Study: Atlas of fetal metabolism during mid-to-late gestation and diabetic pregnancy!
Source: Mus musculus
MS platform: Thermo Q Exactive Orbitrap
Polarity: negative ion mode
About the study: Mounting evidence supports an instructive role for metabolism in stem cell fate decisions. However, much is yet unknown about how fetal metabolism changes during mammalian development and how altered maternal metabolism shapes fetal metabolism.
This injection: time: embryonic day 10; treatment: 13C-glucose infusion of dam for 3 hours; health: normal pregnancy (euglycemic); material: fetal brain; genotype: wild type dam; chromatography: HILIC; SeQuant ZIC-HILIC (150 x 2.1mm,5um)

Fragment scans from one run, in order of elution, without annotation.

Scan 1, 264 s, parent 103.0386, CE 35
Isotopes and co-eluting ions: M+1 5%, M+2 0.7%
	57.033,5
	59.012,62
	60.008,7
	73.028,100
	103.039,37

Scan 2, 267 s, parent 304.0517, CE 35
	61.987,100
	73.927,17
	94.979,96
	130.086,59
	132.034,19
	166.053,57
	169.096,26
	181.188,20
	184.188,19

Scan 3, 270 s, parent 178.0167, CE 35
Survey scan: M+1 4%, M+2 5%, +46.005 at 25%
	60.992,6
	70.028,12
	79.956,10
	80.964,24
	94.979,2
	106.979,11
	108.933,2
	114.055,2
	121.990,2
	133.990,2
	134.035,4
	134.972,1
	135.018,1
	150.022,14
	178.017,100

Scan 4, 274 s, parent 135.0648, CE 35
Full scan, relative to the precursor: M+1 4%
	55.018,7
	69.033,10
	71.012,8
	85.028,17
	87.044,100
	90.970,7
	92.024,8
	109.941,17
	135.065,13

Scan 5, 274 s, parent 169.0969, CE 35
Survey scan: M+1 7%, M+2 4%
	65.883,2
	66.033,3
	68.013,4
	71.012,9
	90.033,2
	109.878,2
	125.034,2
	125.096,7
	130.086,12
	145.046,2
	169.097,100

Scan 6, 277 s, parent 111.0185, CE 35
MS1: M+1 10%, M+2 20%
	68.994,100
	71.404,8
	106.308,12

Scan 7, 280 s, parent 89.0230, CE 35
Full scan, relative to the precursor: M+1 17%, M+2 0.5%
	71.012,2
	87.007,2
	89.023,100

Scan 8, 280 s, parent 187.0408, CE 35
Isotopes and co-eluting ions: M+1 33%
	71.012,3
	114.022,3
	115.019,49
	125.070,6
	125.096,3
	127.050,4
	143.070,4
	145.060,6
	187.041,100

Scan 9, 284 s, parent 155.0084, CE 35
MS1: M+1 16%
	111.019,100
	112.022,6

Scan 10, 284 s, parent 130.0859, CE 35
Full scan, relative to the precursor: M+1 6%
	84.080,1
	130.086,100

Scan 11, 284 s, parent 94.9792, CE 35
	76.969,100
	94.979,57

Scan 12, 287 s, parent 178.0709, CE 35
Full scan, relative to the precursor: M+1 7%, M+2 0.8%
	60.992,100
	116.070,7

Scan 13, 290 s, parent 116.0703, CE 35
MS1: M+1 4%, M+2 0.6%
	59.013,10
	59.984,100
	60.992,27
	71.013,8
	72.044,7
	72.968,8
	73.028,16
	74.023,66
	86.023,18
	98.023,8
	116.070,32

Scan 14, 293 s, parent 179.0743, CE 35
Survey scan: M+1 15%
	78.958,60
	94.028,45
	135.044,77
	137.035,84
	145.188,46
	163.040,100
	163.854,43

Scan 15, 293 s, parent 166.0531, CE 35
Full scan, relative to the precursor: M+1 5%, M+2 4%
	68.994,4
	79.956,36
	80.964,3
	166.053,100

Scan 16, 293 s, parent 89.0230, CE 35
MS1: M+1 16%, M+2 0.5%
	59.012,26
	72.992,11
	73.019,18
	74.023,14
	74.989,100
	85.987,8

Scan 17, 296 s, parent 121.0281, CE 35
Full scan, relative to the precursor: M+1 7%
	79.956,2
	88.661,2
	91.243,3
	93.033,12
	113.488,2
	115.467,2
	121.028,100

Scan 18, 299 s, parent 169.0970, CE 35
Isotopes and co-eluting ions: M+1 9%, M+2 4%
	66.033,3
	68.013,3
	71.012,6
	125.095,6
	126.030,4
	142.122,4
	169.097,100

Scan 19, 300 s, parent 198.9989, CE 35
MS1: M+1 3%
	58.992,23
	62.963,30
	68.994,31
	70.028,10
	80.973,8
	128.995,100
	146.986,14

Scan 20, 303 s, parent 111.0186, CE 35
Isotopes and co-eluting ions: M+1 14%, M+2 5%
	77.055,5
	83.012,25
	111.019,100

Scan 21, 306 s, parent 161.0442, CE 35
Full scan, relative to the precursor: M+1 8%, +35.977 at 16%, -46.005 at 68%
	71.012,19
	72.008,27
	73.028,16
	75.007,21
	90.940,13
	96.965,35
	101.023,21
	113.023,21
	118.992,17
	119.023,24
	120.044,24
	141.130,13
	147.044,100

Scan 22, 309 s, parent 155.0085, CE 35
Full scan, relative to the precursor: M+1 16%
	109.039,6
	111.019,100
	112.022,7

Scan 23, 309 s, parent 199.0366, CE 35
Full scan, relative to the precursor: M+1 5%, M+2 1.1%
	62.963,95
	80.973,27
	128.995,5
	199.037,100

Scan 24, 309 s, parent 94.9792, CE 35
	76.969,100
	94.979,54

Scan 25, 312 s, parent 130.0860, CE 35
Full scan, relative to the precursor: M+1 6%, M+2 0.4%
	59.024,2
	67.064,1
	68.021,1
	68.994,1
	69.033,1
	86.060,3
	87.044,2
	88.039,1
	112.039,2
	130.086,100

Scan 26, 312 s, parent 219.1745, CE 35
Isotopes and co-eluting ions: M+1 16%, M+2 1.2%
	219.091,1
	219.116,1
	219.140,1
	219.175,100
	219.220,1
	219.269,1

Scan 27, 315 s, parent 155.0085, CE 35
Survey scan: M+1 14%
	56.069,10
	70.029,13
	71.043,11
	90.970,52
	112.022,25
	113.026,24
	113.034,67
	113.059,100
	113.096,14

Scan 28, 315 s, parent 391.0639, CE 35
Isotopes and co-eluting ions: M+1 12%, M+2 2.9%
	62.963,16
	129.018,6
	199.037,100

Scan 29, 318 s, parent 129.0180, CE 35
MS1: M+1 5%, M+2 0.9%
	57.033,42
	58.992,77
	67.018,100
	68.994,73
	71.012,6
	83.012,8
	85.028,26
	86.060,4
	129.018,10

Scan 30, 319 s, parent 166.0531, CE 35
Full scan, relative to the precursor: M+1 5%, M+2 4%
	68.994,5
	79.956,36
	80.964,3
	166.053,100
